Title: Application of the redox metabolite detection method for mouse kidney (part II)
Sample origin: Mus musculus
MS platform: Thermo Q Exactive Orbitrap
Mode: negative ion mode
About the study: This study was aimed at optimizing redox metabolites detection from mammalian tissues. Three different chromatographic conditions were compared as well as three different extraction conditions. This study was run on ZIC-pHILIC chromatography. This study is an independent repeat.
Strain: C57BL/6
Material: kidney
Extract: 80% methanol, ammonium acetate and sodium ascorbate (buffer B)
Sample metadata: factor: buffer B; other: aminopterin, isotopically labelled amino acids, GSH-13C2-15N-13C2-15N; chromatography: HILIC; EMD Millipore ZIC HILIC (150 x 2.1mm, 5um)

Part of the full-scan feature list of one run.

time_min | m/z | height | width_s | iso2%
14.70 | 96.977 | 1.6e5 | 43 | -
14.70 | 238.870 | 1.1e5 | 70 | -
14.70 | 341.043 | 7.7e4 | 22 | -
14.70 | 242.873 | 7.4e4 | 6 | -
14.72 | 369.199 | 1.0e5 | 16 | -
14.73 | 195.086 | 6.2e5 | 25 | -
14.73 | 131.083 | 4.2e5 | 25 | -
14.73 | 229.062 | 1.5e5 | 18 | -
14.73 | 178.060 | 1.2e5 | 19 | -
14.73 | 118.933 | 9.9e4 | 108 | -
14.73 | 174.102 | 8.4e4 | 19 | -
14.75 | 235.079 | 2.6e5 | 24 | -
14.75 | 274.881 | 1.5e5 | 73 | -
14.75 | 133.087 | 9.2e4 | 270 | -
14.75 | 335.026 | 9.2e4 | 22 | -
14.78 | 90.971 | 5.5e5 | 36 | -
14.78 | 240.871 | 1.4e5 | 102 | -
14.78 | 116.924 | 7.4e4 | 9 | -
14.80 | 174.108 | 2.9e5 | 25 | -
14.80 | 315.045 | 6.7e4 | 21 | -
14.83 | 279.069 | 1.0e5 | 22 | -
14.85 | 295.034 | 8.3e4 | 24 | -
14.85 | 183.113 | 2.4e5 | 22 | -
14.90 | 239.871 | 7.0e4 | 10 | -
14.98 | 76.970 | 3.3e5 | 22 | -
15.05 | 143.108 | 6.4e5 | 25 | -
15.05 | 76.970 | 3.5e5 | 54 | -
15.05 | 180.958 | 7.1e4 | 183 | -
15.13 | 91.022 | 6.4e5 | 198 | -
15.13 | 256.891 | 8.3e4 | 16 | -
15.15 | 270.889 | 9.1e4 | 24 | -
15.18 | 99.926 | 8.0e4 | 40 | -
15.20 | 122.968 | 4.3e5 | 13 | -
15.25 | 237.871 | 9.4e4 | 90 | -
15.33 | 143.108 | 6.6e5 | 19 | -
15.33 | 204.913 | 1.5e5 | 271 | -
15.35 | 154.947 | 1.3e5 | 157 | -
15.38 | 122.968 | 4.6e5 | 18 | -
15.40 | 368.872 | 7.6e4 | 43 | -
15.43 | 96.977 | 1.4e5 | 6 | -
15.48 | 244.875 | 8.6e4 | 37 | -
15.48 | 264.908 | 7.2e4 | 13 | -
15.48 | 116.924 | 6.9e4 | 12 | -
15.48 | 258.891 | 6.8e4 | 12 | -
15.53 | 121.029 | 4.7e5 | 150 | -
15.60 | 96.977 | 1.5e5 | 31 | -
15.63 | 90.971 | 5.3e5 | 4 | -
15.70 | 310.878 | 7.0e4 | 37 | -
15.78 | 90.971 | 5.9e5 | 9 | -
15.78 | 91.022 | 5.4e5 | 51 | -
15.78 | 89.024 | 3.0e5 | 45 | -
15.78 | 140.978 | 2.7e5 | 269 | -
15.78 | 129.056 | 1.4e5 | 97 | -
15.80 | 143.108 | 6.5e5 | 40 | -
15.80 | 122.968 | 5.2e5 | 27 | -
15.90 | 90.971 | 6.1e5 | 39 | -
15.90 | 115.076 | 4.3e5 | 85 | -
15.95 | 262.907 | 2.0e5 | 184 | -
15.95 | 121.041 | 8.8e4 | 207 | -
16.00 | 76.970 | 3.1e5 | 100 | -
16.00 | 99.926 | 8.1e4 | 88 | -
16.03 | 154.960 | 9.8e4 | 70 | -
16.05 | 156.943 | 4.9e5 | 147 | -
16.05 | 94.993 | 4.4e5 | 88 | -
16.13 | 84.009 | 6.6e5 | 21 | -
16.20 | 350.861 | 1.9e5 | 181 | -
16.25 | 143.108 | 5.9e5 | 10 | -
16.33 | 222.915 | 3.7e5 | 385 | -
16.35 | 100.986 | 6.8e5 | 7 | -
16.35 | 84.009 | 6.6e5 | 7 | -
16.35 | 94.993 | 4.6e5 | 6 | -
16.35 | 155.108 | 6.9e4 | 72 | -
16.45 | 154.960 | 1.0e5 | 25 | -
16.48 | 122.968 | 4.5e5 | 36 | -
16.50 | 143.108 | 6.7e5 | 13 | -
16.55 | 90.971 | 5.3e5 | 9 | -
16.55 | 392.863 | 7.3e4 | 8 | -
16.58 | 84.009 | 5.6e5 | 9 | -
16.60 | 94.993 | 5.1e5 | 19 | -
16.65 | 238.870 | 7.5e4 | 21 | -
16.70 | 122.968 | 4.3e5 | 6 | -
16.75 | 116.960 | 1.2e5 | 177 | -
16.75 | 169.087 | 6.8e4 | 51 | -
16.80 | 143.108 | 6.0e5 | 12 | -
16.88 | 117.929 | 6.8e5 | 4 | -
16.88 | 90.971 | 5.6e5 | 12 | -
16.97 | 94.993 | 5.8e5 | 7 | -
17.05 | 94.993 | 6.0e5 | 6 | -
17.05 | 91.022 | 5.3e5 | 88 | -
17.07 | 90.971 | 5.1e5 | 6 | -
17.07 | 122.968 | 4.5e5 | 34 | -
17.10 | 135.971 | 1.6e5 | 133 | -
17.20 | 143.108 | 6.3e5 | 7 | -
17.27 | 84.009 | 6.1e5 | 4 | -
17.27 | 90.971 | 5.0e5 | 4 | -
17.32 | 94.993 | 6.3e5 | 6 | -
17.32 | 115.076 | 4.0e5 | 13 | -
17.42 | 332.897 | 8.4e4 | 142 | -
17.52 | 90.971 | 5.5e5 | 15 | -
17.55 | 122.968 | 4.0e5 | 36 | -
17.60 | 156.943 | 4.7e5 | 103 | -
17.62 | 96.977 | 1.4e5 | 37 | -
17.65 | 328.925 | 4.9e5 | 202 | -
17.65 | 250.948 | 4.7e5 | 193 | -
17.65 | 314.886 | 2.5e5 | 182 | -
17.65 | 406.903 | 2.4e5 | 159 | -
17.70 | 156.908 | 1.7e5 | 43 | -
17.75 | 94.993 | 6.8e5 | 6 | -
17.80 | 121.029 | 4.0e5 | 48 | -
17.85 | 143.108 | 5.8e5 | 13 | -
17.87 | 160.910 | 7.9e4 | 40 | -
18.10 | 143.108 | 6.0e5 | 25 | -
18.10 | 336.868 | 9.7e4 | 18 | -
18.12 | 90.971 | 5.1e5 | 12 | -
18.12 | 96.977 | 1.3e5 | 18 | -
18.35 | 96.977 | 1.3e5 | 30 | -
18.37 | 172.970 | 4.2e5 | 193 | -
18.40 | 122.968 | 4.7e5 | 34 | -
18.42 | 254.919 | 3.1e5 | 148 | -
18.42 | 154.960 | 1.5e5 | 165 | -
18.65 | 143.108 | 5.8e5 | 16 | -
18.65 | 122.968 | 4.9e5 | 10 | -
18.65 | 117.929 | 4.8e5 | 9 | -
18.67 | 354.879 | 1.6e5 | 174 | -
18.67 | 294.912 | 1.1e5 | 76 | -
18.75 | 90.971 | 4.5e5 | 12 | -
18.77 | 96.977 | 1.2e5 | 15 | -
18.82 | 376.861 | 1.4e5 | 132 | -
18.87 | 143.108 | 5.3e5 | 9 | -
18.87 | 122.968 | 5.2e5 | 9 | -
18.90 | 154.947 | 6.7e4 | 10 | -
19.00 | 288.887 | 6.6e4 | 17 | -
19.02 | 143.108 | 5.9e5 | 7 | -
19.02 | 276.901 | 7.6e4 | 55 | -
19.05 | 194.952 | 1.8e5 | 136 | -
19.05 | 316.894 | 9.7e4 | 28 | -
19.07 | 140.978 | 3.7e5 | 40 | -
19.12 | 350.871 | 7.5e4 | 23 | -
19.17 | 117.929 | 3.6e5 | 25 | -
19.17 | 146.966 | 2.4e5 | 34 | -
19.17 | 328.879 | 2.0e5 | 40 | -
19.17 | 234.945 | 1.1e5 | 25 | -
19.19 | 394.851 | 1.2e5 | 14 | -
19.20 | 244.906 | 1.2e5 | 52 | -
19.20 | 388.865 | 1.1e5 | 7 | -
19.22 | 310.878 | 9.2e4 | 25 | -
19.22 | 300.917 | 6.7e4 | 21 | -
19.24 | 416.842 | 7.2e4 | 22 | -
19.25 | 89.024 | 3.2e5 | 208 | -
19.25 | 311.891 | 1.7e5 | 19 | -
19.27 | 397.860 | 2.2e5 | 6 | -
19.27 | 291.895 | 1.6e5 | 12 | -
19.27 | 434.843 | 1.2e5 | 17 | -
19.27 | 306.922 | 1.2e5 | 14 | -
19.29 | 500.815 | 7.3e4 | 13 | -
19.30 | 450.842 | 1.3e5 | 7 | -
19.32 | 344.878 | 1.9e5 | 13 | -
19.32 | 372.894 | 1.3e5 | 15 | -
19.35 | 417.856 | 1.5e5 | 13 | -
19.35 | 523.820 | 1.2e5 | 9 | -
19.35 | 408.856 | 9.6e4 | 10 | -
19.35 | 91.040 | 8.1e4 | 19 | -
19.35 | 470.838 | 7.1e4 | 12 | -
19.37 | 439.863 | 1.0e5 | 6 | -
19.37 | 556.807 | 9.2e4 | 24 | -
19.37 | 662.772 | 7.7e4 | 19 | -
19.40 | 364.874 | 1.9e5 | 16 | -
19.40 | 629.787 | 7.4e4 | 21 | -
19.42 | 368.384 | 1.8e5 | 12 | -
19.42 | 664.783 | 7.5e4 | 7 | -
19.42 | 384.876 | 7.1e4 | 16 | -
19.45 | 478.858 | 8.8e4 | 17 | -
19.45 | 169.087 | 6.9e4 | 55 | -
19.47 | 419.867 | 1.1e5 | 27 | -
19.47 | 333.899 | 8.5e4 | 26 | -
19.47 | 578.814 | 9.3e4 | 3 | -
19.47 | 767.418 | 6.7e4 | 12 | -
19.50 | 546.824 | 5.9e5 | 39 | -
19.50 | 652.791 | 1.1e5 | 34 | -
19.50 | 772.249 | 7.6e4 | 9 | -
19.52 | 91.022 | 5.7e5 | 160 | -
19.52 | 788.739 | 8.8e4 | 12 | -
19.52 | 135.045 | 8.4e4 | 13 | -
19.52 | 825.230 | 8.3e4 | 19 | -
19.52 | 931.195 | 7.6e4 | 10 | -
19.52 | 131.035 | 7.4e4 | 102 | -
19.52 | 366.885 | 7.2e4 | 10 | -
19.52 | 113.024 | 6.7e4 | 27 | -
19.55 | 88.004 | 1.4e5 | 28 | -
19.55 | 503.823 | 9.9e4 | 4 | -
19.55 | 98.025 | 9.3e4 | 13 | -
19.55 | 654.789 | 8.0e4 | 33 | -
19.57 | 559.815 | 6.4e5 | 30 | -
19.57 | 950.692 | 2.8e5 | 27 | -
19.57 | 401.370 | 2.4e5 | 13 | -
19.57 | 314.900 | 2.2e5 | 7 | -
19.57 | 101.981 | 1.5e5 | 33 | -
19.57 | 291.895 | 1.5e5 | 10 | -
19.57 | 739.262 | 1.1e5 | 9 | -
19.57 | 768.740 | 7.3e4 | 16 | -
19.57 | 99.045 | 7.1e4 | 10 | -
19.57 | 683.777 | 6.9e4 | 7 | -
19.60 | 732.095 | 1.5e5 | 7 | -
19.60 | 970.687 | 1.4e5 | 34 | -
19.60 | 944.026 | 1.3e5 | 25 | -
19.60 | 683.443 | 1.3e5 | 25 | -
19.60 | 295.907 | 1.2e5 | 21 | -
19.60 | 368.885 | 1.1e5 | 7 | -
19.60 | 438.865 | 1.1e5 | 8 | -
19.60 | 894.704 | 9.9e4 | 15 | -
19.60 | 171.066 | 8.4e4 | 84 | -
19.60 | 178.975 | 8.4e4 | 28 | -
19.60 | 558.818 | 8.3e4 | 12 | -
19.60 | 85.030 | 7.9e4 | 160 | -
19.60 | 145.979 | 7.5e4 | 13 | -
19.60 | 644.787 | 6.8e4 | 24 | -
19.62 | 613.802 | 1.3e5 | 31 | -
19.62 | 666.282 | 1.2e5 | 28 | -
19.62 | 100.982 | 1.2e5 | 7 | -
19.62 | 348.888 | 9.6e4 | 12 | -
19.62 | 141.982 | 9.6e4 | 15 | -
19.62 | 205.160 | 7.9e4 | 12 | -
19.62 | 898.209 | 6.8e4 | 9 | -
19.65 | 272.922 | 1.2e5 | 21 | -
19.65 | 758.758 | 9.4e4 | 24 | -
19.65 | 878.711 | 8.7e4 | 7 | -
19.65 | 611.801 | 7.3e4 | 21 | -
19.65 | 277.924 | 6.8e4 | 9 | -
19.67 | 632.795 | 6.7e5 | 32 | -
19.67 | 771.747 | 4.7e5 | 33 | -
19.67 | 844.727 | 3.2e5 | 31 | -
19.67 | 401.871 | 2.5e5 | 27 | -
19.67 | 560.317 | 1.5e5 | 4 | -
19.67 | 157.087 | 1.2e5 | 39 | -
19.67 | 609.790 | 1.2e5 | 5 | -
19.67 | 696.774 | 1.1e5 | 24 | -
19.67 | 505.834 | 1.0e5 | 24 | -
19.67 | 580.313 | 9.5e4 | 11 | -
19.67 | 845.229 | 9.5e4 | 10 | -
19.67 | 169.087 | 8.0e4 | 9 | -
19.67 | 591.803 | 7.7e4 | 4 | -
19.67 | 614.803 | 6.7e4 | 4 | -
19.70 | 142.982 | 8.9e4 | 28 | -
19.72 | 791.743 | 4.1e5 | 31 | -
19.72 | 983.677 | 3.0e5 | 21 | -
19.72 | 101.989 | 1.9e5 | 30 | -
19.72 | 873.383 | 1.7e5 | 25 | -
19.72 | 966.016 | 1.4e5 | 19 | -
19.72 | 207.953 | 1.4e5 | 18 | -
19.72 | 100.989 | 1.2e5 | 28 | -
19.72 | 122.963 | 1.1e5 | 15 | -
19.74 | 335.900 | 1.3e5 | 28 | -
19.75 | 579.811 | 5.2e5 | 10 | -
19.75 | 229.935 | 2.5e5 | 21 | -
19.75 | 189.943 | 2.3e5 | 30 | -
19.75 | 860.051 | 2.3e5 | 15 | -
19.75 | 613.300 | 1.8e5 | 8 | -
19.75 | 348.388 | 1.7e5 | 18 | -
19.75 | 732.094 | 1.5e5 | 9 | -
19.75 | 80.012 | 1.5e5 | 10 | -
19.75 | 364.874 | 1.3e5 | 5 | -
19.75 | 633.296 | 1.3e5 | 8 | -
19.75 | 864.721 | 1.0e5 | 33 | -
19.75 | 402.872 | 1.0e5 | 13 | -
19.75 | 297.047 | 8.2e4 | 15 | -
19.75 | 576.803 | 8.1e4 | 15 | -
19.75 | 171.960 | 6.8e4 | 25 | -
19.77 | 665.780 | 6.5e5 | 30 | -
19.77 | 738.760 | 5.2e5 | 31 | -
19.77 | 877.712 | 4.0e5 | 28 | -
19.77 | 897.708 | 3.4e5 | 30 | -
19.77 | 266.929 | 2.2e5 | 50 | -
19.77 | 246.942 | 1.7e5 | 22 | -
19.77 | 453.850 | 1.6e5 | 27 | -
19.77 | 895.373 | 1.5e5 | 30 | -
19.77 | 386.881 | 1.4e5 | 4 | -
19.77 | 124.972 | 1.3e5 | 31 | -
19.77 | 100.990 | 1.3e5 | 9 | -
19.77 | 719.266 | 1.2e5 | 27 | -
19.77 | 185.971 | 9.1e4 | 7 | -
19.77 | 336.901 | 8.7e4 | 24 | -
19.77 | 138.020 | 8.3e4 | 6 | -
19.77 | 931.195 | 8.2e4 | 9 | -
19.77 | 503.823 | 7.7e4 | 10 | -
19.77 | 558.818 | 7.7e4 | 12 | -
19.77 | 256.236 | 7.6e4 | 8 | -
19.77 | 399.871 | 7.1e4 | 6 | -
19.77 | 578.815 | 7.0e4 | 10 | -
19.80 | 685.778 | 5.7e5 | 31 | -
19.80 | 96.988 | 5.2e5 | 36 | -
19.80 | 908.706 | 2.7e5 | 28 | -
19.80 | 754.087 | 2.1e5 | 13 | -
19.80 | 102.990 | 1.7e5 | 36 | -
19.80 | 190.944 | 1.6e5 | 27 | -
19.80 | 767.418 | 1.1e5 | 10 | -
19.80 | 878.213 | 1.1e5 | 6 | -
19.80 | 686.280 | 1.1e5 | 22 | -
19.80 | 133.087 | 1.1e5 | 7 | -
19.80 | 560.818 | 9.4e4 | 4 | -
19.80 | 683.777 | 9.3e4 | 4 | -
19.80 | 332.901 | 7.8e4 | 11 | -
19.80 | 110.025 | 7.3e4 | 9 | -
19.80 | 105.936 | 6.8e4 | 7 | -
19.82 | 200.957 | 2.7e5 | 43 | -
19.82 | 802.739 | 2.1e5 | 21 | -
19.82 | 134.986 | 1.7e5 | 52 | -
19.82 | 123.971 | 1.6e5 | 33 | -
19.82 | 484.850 | 1.3e5 | 21 | -
19.82 | 230.936 | 1.2e5 | 30 | -
19.82 | 772.249 | 9.3e4 | 18 | -
19.82 | 118.041 | 7.9e4 | 30 | -
19.82 | 171.066 | 6.8e4 | 9 | -
19.85 | 526.828 | 1.3e5 | 28 | -
19.85 | 682.772 | 1.1e5 | 10 | -
19.85 | 739.261 | 1.1e5 | 13 | -
19.87 | 885.699 | 1.4e5 | 9 | -
19.90 | 138.941 | 5.5e5 | 7 | -
19.90 | 779.735 | 1.4e5 | 9 | -
19.90 | 905.695 | 1.1e5 | 9 | -
19.92 | 620.786 | 1.8e5 | 9 | -
19.92 | 640.782 | 1.6e5 | 10 | -
19.92 | 746.748 | 1.3e5 | 10 | -
19.92 | 938.680 | 7.8e4 | 12 | -
19.94 | 673.769 | 1.9e5 | 9 | -
19.95 | 408.855 | 3.7e5 | 10 | -
19.95 | 840.705 | 3.1e5 | 7 | -
19.95 | 946.670 | 1.9e5 | 9 | -
19.95 | 101.989 | 1.7e5 | 10 | -
19.95 | 587.799 | 1.6e5 | 4 | -
19.95 | 693.765 | 1.5e5 | 9 | -
19.95 | 567.802 | 1.4e5 | 9 | -
19.95 | 832.716 | 1.2e5 | 12 | -
19.95 | 799.730 | 1.1e5 | 6 | -
19.95 | 787.721 | 9.6e4 | 6 | -
19.95 | 155.108 | 6.7e4 | 10 | -
19.96 | 375.869 | 3.0e5 | 9 | -
19.97 | 456.835 | 4.0e5 | 9 | -
19.97 | 562.800 | 2.3e5 | 8 | 25
19.97 | 734.738 | 1.9e5 | 7 | -
19.97 | 681.756 | 1.5e5 | 6 | -
19.97 | 701.752 | 1.5e5 | 6 | -
19.97 | 726.751 | 1.4e5 | 10 | -
19.97 | 648.769 | 1.1e5 | 7 | -
19.97 | 342.883 | 8.8e4 | 4 | -
19.99 | 595.785 | 1.1e5 | 7 | -
20.00 | 350.870 | 6.5e5 | 12 | -
20.00 | 355.873 | 4.3e5 | 9 | -
20.00 | 628.773 | 3.5e5 | 7 | -
20.00 | 522.806 | 3.1e5 | 10 | -
20.00 | 856.679 | 1.4e5 | 7 | -
20.00 | 962.643 | 1.2e5 | 6 | -
20.00 | 636.759 | 9.4e4 | 6 | -
20.00 | 575.789 | 7.9e4 | 7 | -
20.00 | 689.743 | 7.1e4 | 6 | -
20.01 | 603.772 | 6.7e4 | 7 | -
20.02 | 644.747 | 2.2e5 | 7 | -
20.02 | 363.860 | 2.0e5 | 6 | -
20.02 | 383.856 | 1.4e5 | 7 | -
20.02 | 371.847 | 1.1e5 | 7 | -
20.02 | 750.713 | 1.1e5 | 9 | -
20.02 | 656.756 | 8.7e4 | 7 | -
20.04 | 424.829 | 2.0e5 | 6 | -
20.04 | 611.761 | 7.6e4 | 4 | -
20.05 | 472.809 | 2.3e5 | 8 | -
20.05 | 872.653 | 9.8e4 | 6 | -
20.05 | 652.733 | 8.6e4 | 4 | -
20.05 | 391.843 | 8.5e4 | 4 | -
20.05 | 591.764 | 8.1e4 | 6 | -
20.05 | 178.934 | 7.8e4 | 16 | -
20.05 | 328.850 | 7.8e4 | 9 | -
20.06 | 538.780 | 2.1e5 | 9 | 16
20.06 | 660.720 | 1.1e5 | 6 | 22
20.07 | 432.816 | 5.7e5 | 6 | 12
20.07 | 488.782 | 1.9e5 | 7 | -
20.07 | 222.924 | 1.5e5 | 13 | -
20.07 | 578.774 | 1.4e5 | 7 | -
20.07 | 594.747 | 1.1e5 | 9 | -
20.07 | 782.661 | 1.1e5 | 6 | -
20.07 | 888.626 | 7.7e4 | 6 | -
20.09 | 366.844 | 5.1e5 | 8 | 15
20.09 | 554.756 | 1.8e5 | 7 | -
20.09 | 610.723 | 7.9e4 | 6 | -
20.09 | 326.852 | 5.8e5 | 10 | -
20.09 | 118.958 | 5.8e5 | 7 | -
20.09 | 448.790 | 4.1e5 | 7 | -
20.09 | 440.803 | 1.6e5 | 4 | -
20.09 | 676.696 | 1.2e5 | 6 | 12
20.09 | 450.788 | 7.6e4 | 6 | -
20.09 | 281.249 | 7.6e4 | 3 | -
20.09 | 135.045 | 6.9e4 | 24 | -
20.09 | 572.727 | 6.7e4 | 4 | -
20.11 | 382.818 | 3.5e5 | 9 | -
20.12 | 182.931 | 6.5e5 | 27 | -
20.12 | 200.942 | 4.6e5 | 27 | -
20.12 | 570.729 | 1.4e5 | 6 | -
20.12 | 216.931 | 8.8e4 | 22 | -
20.12 | 692.669 | 7.5e4 | 7 | 41
20.12 | 184.929 | 6.6e4 | 18 | -
20.14 | 342.826 | 5.5e5 | 12 | -
20.14 | 464.764 | 2.8e5 | 9 | 34
